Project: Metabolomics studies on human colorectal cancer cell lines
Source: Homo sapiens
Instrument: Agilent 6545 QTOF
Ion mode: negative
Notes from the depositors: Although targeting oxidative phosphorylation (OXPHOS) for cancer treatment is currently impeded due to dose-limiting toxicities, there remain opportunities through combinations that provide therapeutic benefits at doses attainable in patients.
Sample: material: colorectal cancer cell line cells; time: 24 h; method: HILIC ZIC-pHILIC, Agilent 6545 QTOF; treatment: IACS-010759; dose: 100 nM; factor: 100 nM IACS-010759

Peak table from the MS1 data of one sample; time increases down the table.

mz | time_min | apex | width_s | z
236.009 | 2.12 | 4.0e3 | 11 | -
505.050 | 2.12 | 3.6e3 | 6 | -
181.009 | 2.12 | 3.5e3 | 8 | -
162.020 | 2.12 | 2.4e3 | 8 | -
594.989 | 2.12 | 2.3e3 | 6 | -
694.958 | 2.13 | 3.6e3 | 28 | -
460.081 | 2.13 | 2.8e3 | 3 | -
430.974 | 2.13 | 2.3e3 | 16 | -
163.050 | 2.13 | 2.2e3 | 5 | -
1007.001 | 2.15 | 3.0e3 | 56 | -
158.025 | 2.15 | 2.2e3 | 9 | -
326.531 | 2.16 | 3.8e3 | 3 | -
240.999 | 2.16 | 3.1e3 | 16 | -
1199.196 | 2.17 | 3.6e3 | 6 | -
456.080 | 2.17 | 3.0e3 | 17 | -
352.097 | 2.17 | 2.6e3 | 6 | -
331.000 | 2.17 | 2.1e3 | 4 | -
268.028 | 2.18 | 4.8e3 | 19 | -
294.983 | 2.18 | 4.4e3 | 13 | -
394.998 | 2.19 | 3.7e3 | 36 | -
88.988 | 2.19 | 2.6e3 | 13 | -
269.011 | 2.19 | 2.3e3 | 8 | -
344.999 | 2.20 | 3.7e3 | 47 | -
494.994 | 2.20 | 3.2e3 | 9 | -
478.063 | 2.21 | 4.4e3 | 9 | -
478.088 | 2.21 | 3.2e3 | 5 | -
139.012 | 2.21 | 2.6e3 | 10 | -
471.966 | 2.27 | 2.7e3 | 9 | -
508.587 | 2.27 | 2.2e3 | 7 | -
344.062 | 2.29 | 4.1e3 | 6 | -
111.005 | 2.33 | 2.7e3 | 9 | -
254.016 | 2.34 | 2.7e3 | 7 | -
457.072 | 2.34 | 2.1e3 | 4 | -
560.899 | 2.37 | 6.4e3 | 62 | -
94.005 | 2.38 | 2.4e3 | 25 | -
617.064 | 2.40 | 2.9e3 | 12 | -
247.457 | 2.42 | 4.0e3 | 3 | -
419.103 | 2.43 | 2.8e3 | 4 | -
444.996 | 2.44 | 3.6e3 | 4 | -
209.009 | 2.44 | 2.8e3 | 14 | -
331.001 | 2.44 | 2.4e3 | 14 | -
594.988 | 2.47 | 2.4e3 | 3 | -
208.041 | 2.47 | 2.4e3 | 20 | -
250.998 | 2.49 | 2.3e3 | 18 | -
120.053 | 2.51 | 5.6e3 | 11 | -
268.012 | 2.52 | 3.7e3 | 11 | -
494.992 | 2.53 | 3.4e3 | 3 | -
498.978 | 2.54 | 3.1e3 | 10 | -
111.001 | 2.55 | 2.9e3 | 54 | -
652.085 | 2.56 | 2.8e3 | 30 | -
603.986 | 2.57 | 2.9e3 | 8 | -
166.054 | 2.58 | 4.1e3 | 56 | -
444.994 | 2.60 | 2.9e3 | 5 | -
132.923 | 2.60 | 2.5e3 | 59 | -
247.458 | 2.61 | 4.0e3 | 8 | -
471.966 | 2.62 | 4.3e3 | 32 | -
207.995 | 2.62 | 3.3e3 | 50 | -
471.942 | 2.64 | 8.5e3 | 53 | -
581.958 | 2.64 | 2.6e3 | 62 | -
433.090 | 2.65 | 2.5e3 | 3 | -
175.003 | 2.65 | 2.4e3 | 9 | -
268.010 | 2.65 | 2.2e3 | 27 | -
198.954 | 2.66 | 2.7e3 | 21 | -
352.098 | 2.68 | 4.8e3 | 25 | -
105.017 | 2.68 | 3.6e3 | 40 | -
331.000 | 2.69 | 2.3e3 | 26 | -
416.111 | 2.70 | 5.1e3 | 3 | -
130.031 | 2.70 | 4.9e3 | 41 | -
494.993 | 2.70 | 3.2e3 | 9 | -
325.205 | 2.70 | 3.1e3 | 38 | -
188.939 | 2.70 | 2.5e3 | 47 | -
122.968 | 2.71 | 4.2e3 | 47 | -
828.991 | 2.71 | 3.5e3 | 72 | -
250.976 | 2.71 | 3.2e3 | 56 | -
175.020 | 2.71 | 3.1e3 | 49 | -
120.053 | 2.73 | 5.6e3 | 3 | -
295.001 | 2.74 | 2.1e3 | 10 | -
174.024 | 2.77 | 2.9e3 | 46 | -
498.978 | 2.78 | 3.5e3 | 11 | -
164.984 | 2.79 | 8.1e3 | 48 | -
217.997 | 2.79 | 6.7e3 | 46 | -
86.011 | 2.80 | 9.4e3 | 64 | -
122.982 | 2.80 | 2.1e3 | 34 | -
807.991 | 2.81 | 3.2e3 | 70 | -
129.021 | 2.81 | 3.1e3 | 49 | -
938.004 | 2.81 | 3.1e3 | 73 | -
115.921 | 2.81 | 2.4e3 | 58 | -
135.985 | 2.82 | 3.5e3 | 60 | -
433.092 | 2.82 | 2.2e3 | 16 | -
164.999 | 2.84 | 4.5e3 | 37 | -
166.070 | 2.84 | 2.5e3 | 50 | -
245.917 | 2.84 | 2.2e3 | 62 | -
498.952 | 2.86 | 6.2e3 | 49 | -
208.991 | 2.86 | 4.8e3 | 54 | -
295.004 | 2.86 | 2.3e3 | 7 | -
219.011 | 2.89 | 5.0e3 | 45 | -
562.900 | 2.89 | 3.2e3 | 14 | -
218.993 | 2.90 | 9.3e3 | 45 | -
544.992 | 2.90 | 2.7e3 | 19 | -
164.003 | 2.90 | 2.2e3 | 42 | -
204.913 | 2.91 | 2.1e3 | 34 | -
87.007 | 2.92 | 9.3e3 | 47 | -
131.028 | 2.92 | 6.4e3 | 48 | -
218.014 | 2.92 | 4.4e3 | 47 | -
437.088 | 2.92 | 2.3e3 | 14 | -
87.018 | 2.93 | 5.2e3 | 46 | -
353.079 | 2.93 | 2.8e3 | 51 | -
120.053 | 2.95 | 5.0e3 | 5 | -
163.988 | 2.98 | 4.6e3 | 45 | -
345.001 | 2.98 | 2.9e3 | 4 | -
603.986 | 2.99 | 3.4e3 | 9 | -
109.934 | 2.99 | 2.1e3 | 11 | -
352.076 | 3.00 | 1.0e4 | 46 | -
126.919 | 3.00 | 3.5e3 | 51 | -
141.924 | 3.00 | 2.7e3 | 72 | -
128.022 | 3.01 | 9.2e3 | 54 | -
128.035 | 3.01 | 4.3e3 | 57 | -
247.454 | 3.04 | 4.4e3 | 14 | -
112.015 | 3.04 | 3.0e3 | 68 | -
209.009 | 3.04 | 2.7e3 | 9 | -
469.945 | 3.04 | 2.7e3 | 68 | -
389.099 | 3.04 | 2.2e3 | 15 | -
235.025 | 3.05 | 2.4e3 | 27 | -
165.017 | 3.05 | 2.4e3 | 3 | -
164.051 | 3.05 | 2.3e3 | 14 | -
126.905 | 3.06 | 7.1e3 | 53 | -
191.017 | 3.06 | 2.9e3 | 11 | -
188.035 | 3.06 | 2.7e3 | 13 | -
616.093 | 3.06 | 2.2e3 | 7 | -
999.544 | 3.08 | 2.3e3 | 4 | -
480.969 | 3.08 | 2.2e3 | 17 | -
811.530 | 3.09 | 8.0e3 | 37 | -
144.045 | 3.09 | 2.5e3 | 13 | -
893.595 | 3.10 | 2.9e3 | 4 | -
780.525 | 3.10 | 2.6e3 | 5 | -
99.045 | 3.10 | 2.3e3 | 11 | -
794.510 | 3.11 | 5.3e3 | 4 | -
822.550 | 3.11 | 3.1e3 | 5 | -
994.935 | 3.11 | 2.2e3 | 19 | -
904.615 | 3.13 | 2.8e3 | 5 | 1
892.603 | 3.14 | 3.3e3 | 6 | -
906.629 | 3.14 | 3.0e3 | 18 | 1
90.021 | 3.15 | 3.7e3 | 83 | -
900.569 | 3.15 | 2.4e3 | 6 | -
1171.978 | 3.15 | 2.1e3 | 17 | -
594.990 | 3.16 | 3.0e3 | 11 | -
331.001 | 3.16 | 2.4e3 | 11 | -
490.280 | 3.17 | 6.9e3 | 20 | -
661.438 | 3.17 | 5.2e3 | 17 | -
490.304 | 3.17 | 3.6e3 | 5 | -
667.061 | 3.17 | 2.5e3 | 13 | -
908.535 | 3.19 | 3.5e3 | 28 | -
713.993 | 3.19 | 3.3e3 | 14 | -
489.301 | 3.20 | 1.0e4 | 21 | -
544.991 | 3.20 | 4.5e3 | 11 | -
662.441 | 3.20 | 2.5e3 | 11 | -
1191.764 | 3.22 | 5.4e3 | 19 | -
856.500 | 3.22 | 3.8e3 | 16 | -
796.531 | 3.22 | 3.6e3 | 11 | 1
439.377 | 3.22 | 2.5e3 | 16 | -
902.580 | 3.22 | 2.4e3 | 18 | -
411.346 | 3.22 | 2.3e3 | 9 | -
536.310 | 3.22 | 2.2e3 | 8 | -
475.311 | 3.23 | 8.5e3 | 18 | -
466.330 | 3.23 | 5.1e3 | 11 | -
771.514 | 3.23 | 3.3e3 | 9 | -
435.104 | 3.23 | 2.9e3 | 6 | -
66.020 | 3.23 | 2.7e3 | 20 | -
745.497 | 3.24 | 5.3e3 | 15 | -
666.058 | 3.24 | 5.0e3 | 17 | -
533.412 | 3.24 | 3.9e3 | 5 | -
645.448 | 3.24 | 3.2e3 | 41 | -
699.979 | 3.24 | 3.1e3 | 20 | -
712.985 | 3.24 | 2.9e3 | 17 | -
647.462 | 3.24 | 2.8e3 | 12 | -
223.189 | 3.24 | 2.4e3 | 14 | -
858.523 | 3.25 | 1.1e4 | 26 | -
907.532 | 3.25 | 7.6e3 | 25 | -
899.583 | 3.25 | 5.5e3 | 27 | 1
395.243 | 3.25 | 5.3e3 | 24 | -
536.285 | 3.25 | 3.7e3 | 21 | -
873.597 | 3.26 | 7.4e3 | 6 | -
715.541 | 3.26 | 5.4e3 | 5 | -
713.489 | 3.26 | 4.6e3 | 16 | -
831.499 | 3.26 | 3.6e3 | 22 | -
759.510 | 3.26 | 2.2e3 | 16 | -
706.483 | 3.26 | 2.2e3 | 9 | -
474.425 | 3.27 | 9.3e3 | 10 | -
713.510 | 3.27 | 5.1e3 | 31 | -
839.546 | 3.27 | 4.6e3 | 18 | -
667.373 | 3.27 | 4.4e3 | 24 | -
832.507 | 3.27 | 3.9e3 | 14 | -
719.484 | 3.27 | 3.2e3 | 18 | -
546.459 | 3.27 | 2.2e3 | 13 | -
711.470 | 3.27 | 2.2e3 | 7 | -
294.179 | 3.27 | 2.1e3 | 12 | -
893.565 | 3.28 | 9.6e3 | 30 | -
860.577 | 3.28 | 7.9e3 | 14 | -
855.500 | 3.28 | 7.2e3 | 26 | -
533.386 | 3.28 | 6.6e3 | 25 | 1
